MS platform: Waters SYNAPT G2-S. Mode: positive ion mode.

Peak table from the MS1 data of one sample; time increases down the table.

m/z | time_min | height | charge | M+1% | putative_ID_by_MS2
696.4242 | 7.57 | 6.9e3 | 2 | 58 |
471.9459 | 7.57 | 6.1e3 | - | - |
486.6198 | 7.57 | 5.9e3 | - | - |
457.2704 | 7.57 | 4.3e3 | - | - |
501.2947 | 7.57 | 4.3e3 | 3 | 80 |
718.4389 | 7.57 | 4.1e3 | - | - |
564.3461 | 7.63 | 1.8e4 | - | - |
630.3856 | 7.63 | 1.1e4 | - | - |
566.3233 | 7.69 | 1.1e4 | - | - |
506.3030 | 7.69 | 8.2e3 | - | - |
286.2747 | 7.69 | 4.9e3 | - | - |
272.2948 | 7.77 | 6.7e3 | - | - |
316.3213 | 7.83 | 3.1e5 | - | - | C19H42NO2+
447.2737 | 7.83 | 1.6e4 | - | - |
469.2866 | 7.83 | 1.6e4 | - | - |
491.2982 | 7.83 | 1.4e4 | 2 | 55 |
513.3118 | 7.83 | 1.0e4 | - | - |
557.3367 | 7.83 | 7.8e3 | - | - |
139.9882 | 7.83 | 6.1e3 | - | - |
425.2606 | 7.92 | 1.4e4 | - | - |
403.2477 | 7.92 | 1.4e4 | - | - |
608.8731 | 7.92 | 1.3e4 | - | - |
630.3850 | 7.92 | 1.2e4 | 2 | 76 |
652.3978 | 7.92 | 1.0e4 | - | - |
696.4221 | 7.92 | 6.4e3 | - | - |
549.9919 | 7.92 | 4.6e3 | - | - |
605.8953 | 7.92 | 4.5e3 | 2 | 63 |
758.5674 | 7.92 | 4.0e3 | - | - |
520.3198 | 7.98 | 4.8e4 | 2 | 48 |
542.3329 | 7.98 | 3.8e4 | 2 | 57 |
564.3457 | 7.98 | 3.0e4 | 2 | 57 |
586.3596 | 7.98 | 2.4e4 | 2 | 60 |
783.5005 | 7.98 | 1.2e4 | - | - |
476.6179 | 7.98 | 1.0e4 | - | - |
703.9334 | 7.98 | 8.5e3 | 2 | 53 |
505.9680 | 7.98 | 7.4e3 | 3 | 144 |
539.8549 | 7.98 | 7.1e3 | 2 | 54 |
583.8819 | 7.98 | 5.4e3 | 2 | 50 |
561.8689 | 7.98 | 5.4e3 | 2 | 64 |
682.4163 | 7.98 | 4.3e3 | - | - |
454.2815 | 8.06 | 5.3e4 | - | - |
637.3932 | 8.06 | 5.1e4 | 2 | 61 |
476.2946 | 8.06 | 4.9e4 | 2 | 53 |
498.3073 | 8.06 | 3.9e4 | 2 | 51 |
659.4064 | 8.06 | 3.2e4 | 2 | 70 |
634.9156 | 8.06 | 1.3e4 | 2 | 67 |
554.6662 | 8.06 | 1.1e4 | 3 | 79 |
656.9263 | 8.06 | 1.0e4 | 2 | 62 |
447.2676 | 8.06 | 9.5e3 | 3 | 65 |
461.9429 | 8.06 | 8.2e3 | - | - |
569.3409 | 8.06 | 7.9e3 | 3 | 98 |
626.4013 | 8.06 | 7.7e3 | - | - |
667.3955 | 8.06 | 6.6e3 | - | - |
678.9417 | 8.06 | 6.3e3 | 2 | 68 |
584.3523 | 8.06 | 5.1e3 | - | - |
682.4267 | 8.06 | 4.9e3 | - | - |
509.3270 | 8.06 | 4.3e3 | - | - |
670.4263 | 8.06 | 4.1e3 | - | - |
571.3544 | 8.12 | 8.9e4 | 2 | 60 |
593.3661 | 8.12 | 7.8e4 | 2 | 55 |
615.3806 | 8.12 | 5.8e4 | 2 | 61 |
410.2557 | 8.12 | 3.1e4 | - | - |
732.4536 | 8.12 | 2.4e4 | 2 | 65 |
568.8764 | 8.12 | 1.9e4 | 2 | 57 |
510.6406 | 8.12 | 1.7e4 | 3 | 86 |
590.8895 | 8.12 | 1.6e4 | 2 | 61 |
525.3157 | 8.12 | 1.4e4 | 3 | 86 |
612.9019 | 8.12 | 1.4e4 | 2 | 67 |
623.3704 | 8.12 | 1.2e4 | 2 | 53 |
539.9916 | 8.12 | 1.2e4 | 3 | 91 |
582.3746 | 8.12 | 9.1e3 | 2 | 110 |
618.0375 | 8.12 | 6.8e3 | 3 | 95 |
604.3886 | 8.12 | 6.7e3 | - | - |
633.0485 | 8.12 | 5.7e3 | - | - |
751.9896 | 8.12 | 4.9e3 | - | - |
599.3698 | 8.12 | 4.8e3 | - | - |
527.3287 | 8.18 | 1.2e5 | 2 | 50 |
549.3402 | 8.18 | 9.7e4 | 2 | 55 |
688.4274 | 8.18 | 5.8e4 | 2 | 65 |
710.4404 | 8.18 | 3.4e4 | 2 | 75 |
466.6150 | 8.18 | 2.6e4 | - | - |
481.2898 | 8.18 | 2.4e4 | 3 | 72 |
495.9658 | 8.18 | 2.2e4 | 3 | 73 |
451.9397 | 8.18 | 2.1e4 | 3 | 67 |
559.3377 | 8.18 | 2.1e4 | 3 | 73 |
535.3161 | 8.18 | 1.9e4 | - | - |
574.0113 | 8.18 | 1.6e4 | 3 | 90 |
685.9490 | 8.18 | 1.5e4 | 2 | 80 |
588.6886 | 8.18 | 1.3e4 | 3 | 82 |
674.4051 | 8.18 | 1.3e4 | 2 | 64 |
707.9615 | 8.18 | 1.0e4 | 2 | 86 |
603.3649 | 8.18 | 9.4e3 | - | - |
677.4355 | 8.18 | 9.2e3 | - | - |
813.5009 | 8.18 | 6.7e3 | - | - |
828.0160 | 8.18 | 5.7e3 | - | - |
721.4615 | 8.18 | 5.3e3 | - | - |
564.6673 | 8.18 | 5.2e3 | - | - |
622.3883 | 8.27 | 1.4e5 | 2 | 63 |
483.3025 | 8.27 | 1.0e5 | 2 | 50 |
505.3145 | 8.27 | 9.9e4 | - | - |
644.4012 | 8.27 | 9.3e4 | 2 | 65 |
666.4144 | 8.27 | 7.1e4 | 2 | 66 |
761.4743 | 8.27 | 3.6e4 | 2 | 76 |
515.3124 | 8.27 | 3.5e4 | 3 | 87 |
619.9100 | 8.27 | 3.3e4 | - | - |
529.9880 | 8.27 | 3.0e4 | 3 | 87 |
641.9234 | 8.27 | 2.3e4 | 2 | 69 |
652.3918 | 8.27 | 2.1e4 | 2 | 44 |
544.6618 | 8.27 | 2.1e4 | 3 | 89 |
783.4858 | 8.27 | 2.1e4 | 2 | 75 |
663.9378 | 8.27 | 1.8e4 | 2 | 71 |
491.2894 | 8.27 | 1.8e4 | - | - |
611.3941 | 8.27 | 1.7e4 | - | - |
437.2642 | 8.27 | 1.5e4 | - | - |
608.0358 | 8.27 | 1.4e4 | - | - |
622.7109 | 8.27 | 1.2e4 | 3 | 95 |
633.4095 | 8.27 | 1.2e4 | - | - |
655.4218 | 8.27 | 1.1e4 | - | - |
806.0034 | 8.27 | 9.8e3 | - | - |
520.6412 | 8.27 | 7.8e3 | - | - |
666.7357 | 8.27 | 4.9e3 | - | - |
578.3622 | 8.33 | 1.8e5 | 2 | 56 |
600.3752 | 8.33 | 1.3e5 | 2 | 62 |
717.4482 | 8.33 | 7.3e4 | 2 | 75 |
739.4614 | 8.33 | 5.0e4 | 2 | 68 |
485.9619 | 8.33 | 4.2e4 | 3 | 70 |
500.6373 | 8.33 | 3.5e4 | 3 | 73 |
608.3657 | 8.33 | 3.5e4 | 1 | 29 |
471.2869 | 8.33 | 3.4e4 | 3 | 71 |
578.6844 | 8.33 | 2.6e4 | 3 | 91 |
714.9706 | 8.33 | 2.1e4 | 2 | 79 |
593.6948 | 8.33 | 1.9e4 | - | - |
567.3687 | 8.33 | 1.8e4 | - | - |
725.4362 | 8.33 | 1.7e4 | 2 | 66 |
736.9841 | 8.33 | 1.5e4 | 2 | 88 |
706.4585 | 8.33 | 1.4e4 | - | - |
259.1700 | 8.33 | 1.2e4 | - | - |
594.0274 | 8.33 | 9.7e3 | - | - |
728.4681 | 8.33 | 9.0e3 | - | - |
606.3807 | 8.33 | 8.2e3 | - | - |
771.4703 | 8.33 | 5.1e3 | - | - |
647.3891 | 8.33 | 4.7e3 | - | - |
494.3234 | 8.41 | 4.3e5 | - | - |
651.4092 | 8.41 | 1.9e5 | 2 | 62 |
534.3363 | 8.41 | 1.7e5 | 2 | 55 |
556.3492 | 8.41 | 1.6e5 | 2 | 57 |
673.4221 | 8.41 | 1.3e5 | 2 | 71 |
695.4351 | 8.41 | 9.3e4 | 2 | 68 |
648.9311 | 8.41 | 4.8e4 | - | - |
564.3410 | 8.41 | 4.4e4 | - | - |
534.6595 | 8.41 | 4.3e4 | 3 | 88 |
790.4958 | 8.41 | 3.6e4 | 2 | 90 |
670.9443 | 8.41 | 3.6e4 | 2 | 76 |
549.6700 | 8.41 | 3.2e4 | - | - |
640.4162 | 8.41 | 3.0e4 | - | - |
681.4136 | 8.41 | 2.8e4 | 2 | 57 |
692.9569 | 8.41 | 2.7e4 | 2 | 81 |
564.0092 | 8.41 | 2.6e4 | - | - |
456.6113 | 8.41 | 2.5e4 | - | - |
612.7077 | 8.41 | 2.1e4 | 3 | 87 |
662.4314 | 8.41 | 1.9e4 | - | - |
812.5082 | 8.41 | 1.9e4 | 2 | 94 |
627.3831 | 8.41 | 1.8e4 | - | - |
834.5189 | 8.41 | 1.4e4 | - | - |
642.0571 | 8.41 | 1.2e4 | 3 | 115 |
564.6792 | 8.41 | 1.2e4 | - | - |
806.5738 | 8.41 | 8.8e3 | - | - |
671.4081 | 8.41 | 7.6e3 | - | - |
829.5118 | 8.41 | 7.6e3 | - | - |
656.7351 | 8.41 | 7.4e3 | 3 | 85 |
810.5291 | 8.41 | 6.4e3 | - | - |
303.1969 | 8.41 | 5.4e3 | - | - |
686.4182 | 8.41 | 5.1e3 | - | - |
763.5037 | 8.41 | 5.0e3 | - | - |
252.1634 | 8.41 | 5.0e3 | - | - |
274.1759 | 8.41 | 4.5e3 | - | - |
607.3833 | 8.47 | 2.3e5 | 2 | 60 |
629.3964 | 8.47 | 2.0e5 | 2 | 63 |
512.3232 | 8.47 | 1.4e5 | - | - |
490.3104 | 8.47 | 1.4e5 | - | - |
746.4694 | 8.47 | 8.0e4 | 2 | 78 |
768.4833 | 8.47 | 5.1e4 | 2 | 74 |
604.9052 | 8.47 | 5.0e4 | - | - |
626.9183 | 8.47 | 4.9e4 | - | - |
519.9846 | 8.47 | 4.1e4 | 3 | 128 |
490.6339 | 8.47 | 3.8e4 | - | - |
596.3889 | 8.47 | 3.2e4 | - | - |
583.3578 | 8.47 | 3.2e4 | 3 | 97 |
598.0333 | 8.47 | 2.7e4 | 3 | 103 |
743.9920 | 8.47 | 2.6e4 | 2 | 82 |
618.4051 | 8.47 | 2.3e4 | - | - |
754.4581 | 8.47 | 1.8e4 | 2 | 74 |
735.4774 | 8.47 | 1.5e4 | - | - |
638.3841 | 8.47 | 1.4e4 | 1 | 54 |
661.4086 | 8.47 | 1.0e4 | - | - |
683.4185 | 8.47 | 7.9e3 | - | - |
589.3565 | 8.47 | 6.5e3 | - | - |
727.4437 | 8.47 | 6.5e3 | - | - |
595.3670 | 8.47 | 5.8e3 | - | - |
230.1501 | 8.47 | 4.7e3 | - | - |
563.3568 | 8.56 | 2.1e5 | - | - |
585.3702 | 8.56 | 2.0e5 | 1 | 23 |
680.4303 | 8.56 | 1.9e5 | 2 | 70 |
702.4432 | 8.56 | 1.4e5 | 2 | 75 |
724.4565 | 8.56 | 9.5e4 | 2 | 73 |
677.9520 | 8.56 | 5.6e4 | 2 | 74 |
699.9648 | 8.56 | 4.5e4 | 2 | 79 |
554.0072 | 8.56 | 4.0e4 | 3 | 91 |
819.5175 | 8.56 | 3.8e4 | 2 | 88 |
550.3302 | 8.56 | 3.5e4 | 1 | 14 |
475.9586 | 8.56 | 3.1e4 | - | - |
669.4372 | 8.56 | 2.9e4 | - | - |
568.6823 | 8.56 | 2.9e4 | 3 | 92 |
841.5295 | 8.56 | 2.7e4 | 2 | 68 |
691.4519 | 8.56 | 2.5e4 | - | - |
632.0555 | 8.56 | 2.1e4 | 3 | 95 |
711.4410 | 8.56 | 1.8e4 | - | - |
646.7293 | 8.56 | 1.3e4 | 3 | 99 |
805.4954 | 8.56 | 1.3e4 | - | - |
594.3552 | 8.56 | 1.0e4 | - | - |
785.4859 | 8.56 | 8.8e3 | - | - |
189.1488 | 8.56 | 8.2e3 | - | - |
609.3819 | 8.56 | 8.0e3 | - | - |
615.7277 | 8.56 | 7.7e3 | 3 | 101 |
310.2050 | 8.56 | 5.5e3 | - | - |
520.3391 | 8.62 | 4.0e6 | - | - | LPC 18:2, C26H50NO7P [M+H]+
544.3381 | 8.62 | 2.9e5 | - | - | LPC 20:4, C28H50NO7P [M+H]+
658.4170 | 8.62 | 1.9e5 | 2 | 66 |
541.3441 | 8.62 | 1.6e5 | 1 | 17 |
775.4907 | 8.62 | 7.7e4 | 2 | 77 |
797.5033 | 8.62 | 5.4e4 | 2 | 78 |
539.3316 | 8.62 | 4.0e4 | 3 | 85 |
524.6562 | 8.62 | 3.1e4 | 3 | 87 |
773.0112 | 8.62 | 2.7e4 | - | - |
523.3441 | 8.62 | 2.5e4 | - | - |
602.7038 | 8.62 | 2.3e4 | 3 | 95 |
617.3802 | 8.62 | 2.2e4 | 3 | 92 |
648.4373 | 8.62 | 2.1e4 | - | - |
667.4079 | 8.62 | 1.8e4 | - | - |
764.5017 | 8.62 | 1.5e4 | - | - |
145.1226 | 8.62 | 1.3e4 | - | - |
843.5270 | 8.62 | 9.4e3 | 1 | 53 |
281.1840 | 8.62 | 6.9e3 | - | - |
237.1581 | 8.62 | 5.8e3 | - | - |
618.3820 | 8.62 | 5.5e3 | - | - |
235.1541 | 8.62 | 5.2e3 | - | - |
614.3910 | 8.69 | 2.7e5 | 2 | 63 |
636.4040 | 8.69 | 2.2e5 | 2 | 66 |
519.3277 | 8.69 | 1.6e5 | - | - |
731.4644 | 8.69 | 1.4e5 | 2 | 72 |
753.4771 | 8.69 | 8.6e4 | 2 | 75 |
573.3544 | 8.69 | 4.5e4 | 3 | 88 |
612.4144 | 8.69 | 4.2e4 | - | - |
634.4277 | 8.69 | 4.2e4 | - | - |
728.9858 | 8.69 | 4.1e4 | 2 | 85 |
588.0300 | 8.69 | 3.6e4 | 3 | 88 |
603.3994 | 8.69 | 3.1e4 | - | - |
625.4108 | 8.69 | 2.8e4 | - | - |
751.4999 | 8.69 | 2.5e4 | - | - |
848.5382 | 8.69 | 2.4e4 | 2 | 86 |
636.7278 | 8.69 | 1.8e4 | 3 | 98 |
645.3938 | 8.69 | 1.7e4 | - | - |
651.7361 | 8.69 | 1.6e4 | 3 | 67 |
740.4527 | 8.69 | 1.5e4 | - | - |
666.0776 | 8.69 | 1.1e4 | - | - |
191.1282 | 8.69 | 9.7e3 | - | - |
777.5157 | 8.69 | 7.1e3 | - | - |
131.1070 | 8.69 | 7.0e3 | - | - |
288.1917 | 8.69 | 6.2e3 | - | - |
184.0737 | 8.77 | 2.7e5 | - | - |
687.4381 | 8.77 | 1.9e5 | 2 | 70 |
592.3779 | 8.77 | 1.9e5 | 2 | 61 |
709.4506 | 8.77 | 1.3e5 | - | - |
684.9588 | 8.77 | 6.2e4 | 2 | 73 |
804.5114 | 8.77 | 5.5e4 | - | - |
622.3826 | 8.77 | 4.8e4 | 1 | 40 |
589.8996 | 8.77 | 4.6e4 | - | - |
706.9729 | 8.77 | 4.4e4 | - | - |
826.5246 | 8.77 | 3.1e4 | 1 | 62 |
568.3869 | 8.77 | 2.3e4 | - | - |
622.0519 | 8.77 | 2.1e4 | - | - |
159.1383 | 8.77 | 1.6e4 | - | - |
620.3998 | 8.77 | 1.3e4 | - | - |
203.1644 | 8.77 | 9.8e3 | - | - |
700.4345 | 8.77 | 8.3e3 | - | - |
266.1789 | 8.77 | 5.4e3 | - | - |
643.4116 | 8.83 | 2.2e5 | 2 | 64 |
665.4246 | 8.83 | 2.2e5 | - | - |
548.3522 | 8.83 | 2.0e5 | - | - |
760.4849 | 8.83 | 9.8e4 | 2 | 79 |
782.4982 | 8.83 | 7.0e4 | - | - |
662.9465 | 8.83 | 6.4e4 | - | - |
578.3578 | 8.83 | 6.0e4 | - | - |
640.9332 | 8.83 | 5.6e4 | 2 | 75 |
654.9422 | 8.83 | 3.7e4 | - | - |
592.7018 | 8.83 | 3.6e4 | 3 | 87 |
758.0060 | 8.83 | 3.5e4 | 2 | 85 |
537.3588 | 8.83 | 1.9e4 | - | - |
674.4148 | 8.83 | 1.8e4 | - | - |
656.0742 | 8.83 | 1.5e4 | 3 | 98 |
641.3984 | 8.83 | 1.5e4 | 3 | 100 |
576.3733 | 8.83 | 1.4e4 | - | - |
591.3795 | 8.83 | 1.4e4 | - | - |
670.7497 | 8.83 | 1.2e4 | 3 | 98 |
317.2113 | 8.83 | 8.7e3 | - | - |
642.4019 | 8.83 | 6.4e3 | - | - |
639.7475 | 8.83 | 5.9e3 | - | - |
496.3394 | 8.92 | 5.0e6 | - | - | LPC 16:0, C24H50NO7P [M+H]+
621.3983 | 8.92 | 1.5e5 | 2 | 64 |
716.4588 | 8.92 | 1.1e5 | 2 | 78 |
738.4715 | 8.92 | 8.4e4 | 2 | 79 |
104.1073 | 8.92 | 5.4e4 | - | - |
713.9799 | 8.92 | 4.7e4 | - | - |
618.9200 | 8.92 | 4.5e4 | - | - |
833.5321 | 8.92 | 3.8e4 | 2 | 81 |
735.9934 | 8.92 | 3.6e4 | 2 | 80 |
610.4042 | 8.92 | 2.9e4 | - | - |
809.5387 | 8.92 | 1.8e4 | - | - |
831.0536 | 8.92 | 1.5e4 | 2 | 91 |
103.0757 | 8.92 | 6.5e3 | - | - |
694.4455 | 8.98 | 1.6e5 | 2 | 73 |
789.5058 | 8.98 | 6.5e4 | 1 | 46 |
600.3888 | 8.98 | 5.0e4 | - | - |
692.4686 | 8.98 | 4.2e4 | - | - |
702.4334 | 8.98 | 3.7e4 | 1 | 55 |
597.3738 | 8.98 | 3.0e4 | - | - |
612.3826 | 8.98 | 2.5e4 | - | - |
787.0267 | 8.98 | 2.5e4 | 2 | 84 |
675.4227 | 8.98 | 1.5e4 | - | - |
608.3735 | 8.98 | 1.4e4 | - | - |
626.7239 | 8.98 | 1.4e4 | 3 | 106 |
798.4930 | 8.98 | 1.2e4 | - | - |
650.4195 | 9.07 | 1.8e5 | 2 | 66 |
672.4329 | 9.07 | 1.5e5 | 2 | 69 |
577.3723 | 9.07 | 1.3e5 | - | - |
555.3599 | 9.07 | 1.2e5 | 1 | 22 |
745.4798 | 9.07 | 1.0e5 | 2 | 77 |
767.4922 | 9.07 | 7.0e4 | - | - |
647.9414 | 9.07 | 5.8e4 | 2 | 74 |
669.9536 | 9.07 | 5.0e4 | - | - |
743.0006 | 9.07 | 4.1e4 | - | - |
680.4221 | 9.07 | 3.6e4 | 2 | 61 |
658.4081 | 9.07 | 3.5e4 | 1 | 38 |
840.5397 | 9.07 | 3.2e4 | - | - |
765.0142 | 9.07 | 3.0e4 | 2 | 87 |
631.3966 | 9.07 | 2.0e4 | - | - |
646.0711 | 9.07 | 1.5e4 | 3 | 116 |
660.7467 | 9.07 | 1.2e4 | - | - |
678.4373 | 9.07 | 1.1e4 | - | - |
205.1436 | 9.07 | 6.4e3 | - | - |
249.1698 | 9.07 | 5.3e3 | - | - |
723.4666 | 9.13 | 1.1e5 | 2 | 76 |
625.9283 | 9.13 | 4.6e4 | - | - |
629.4087 | 9.13 | 4.3e4 | - | - |
720.9877 | 9.13 | 4.1e4 | 2 | 82 |
818.5262 | 9.13 | 3.4e4 | 1 | 58 |
636.3945 | 9.13 | 3.2e4 | 1 | 59 |
731.4558 | 9.13 | 2.8e4 | 1 | 58 |
735.5044 | 9.13 | 1.6e4 | - | - |
816.0457 | 9.13 | 1.5e4 | - | - |
827.5189 | 9.13 | 1.3e4 | - | - |
680.0934 | 9.13 | 9.1e3 | - | - |
147.1019 | 9.13 | 8.7e3 | - | - |
727.4594 | 9.19 | 1.4e5 | 1 | 41 |
772.4894 | 9.19 | 1.4e5 | 1 | 28 |
701.4539 | 9.19 | 1.0e5 | - | - |
774.4996 | 9.19 | 5.8e4 | - | - |
796.5128 | 9.19 | 4.4e4 | 1 | 53 |
817.5180 | 9.19 | 3.4e4 | - | - |
749.5034 | 9.19 | 3.3e4 | - | - |
709.4414 | 9.19 | 2.9e4 | 1 | 56 |
793.5288 | 9.19 | 2.8e4 | 1 | 73 |
772.0183 | 9.19 | 2.0e4 | - | - |
587.3699 | 9.19 | 1.9e4 | - | - |
705.4736 | 9.19 | 1.6e4 | - | - |
593.3643 | 9.19 | 8.5e3 | - | - |
634.4123 | 9.19 | 7.0e3 | - | - |
639.4066 | 9.28 | 7.6e5 | 1 | 33 |
596.3839 | 9.28 | 3.8e5 | - | - |
683.4331 | 9.28 | 2.1e5 | - | - |
752.4854 | 9.28 | 5.3e4 | - | - |
750.5105 | 9.28 | 2.6e4 | - | - |
685.4377 | 9.28 | 2.2e4 | - | - |
847.5450 | 9.28 | 1.9e4 | - | - |
764.5234 | 9.28 | 1.7e4 | - | - |
395.3671 | 9.28 | 1.5e4 | - | - |
665.9144 | 9.28 | 1.3e4 | - | - |
177.1126 | 9.28 | 1.0e4 | - | - |
730.4730 | 9.34 | 6.3e4 | - | - |
803.5204 | 9.34 | 3.0e4 | 2 | 82 |
738.4624 | 9.34 | 2.3e4 | 2 | 69 |
760.4747 | 9.34 | 1.9e4 | 1 | 60 |
133.0863 | 9.34 | 1.5e4 | - | - |
801.5422 | 9.34 | 1.1e4 | - | - |
681.4421 | 9.34 | 9.8e3 | - | - |
754.4982 | 9.34 | 8.8e3 | - | - |
846.5443 | 9.34 | 8.6e3 | - | - |
708.4586 | 9.42 | 5.3e4 | - | - |
781.5068 | 9.42 | 3.9e4 | - | - |
184.0736 | 9.42 | 3.4e4 | - | - |
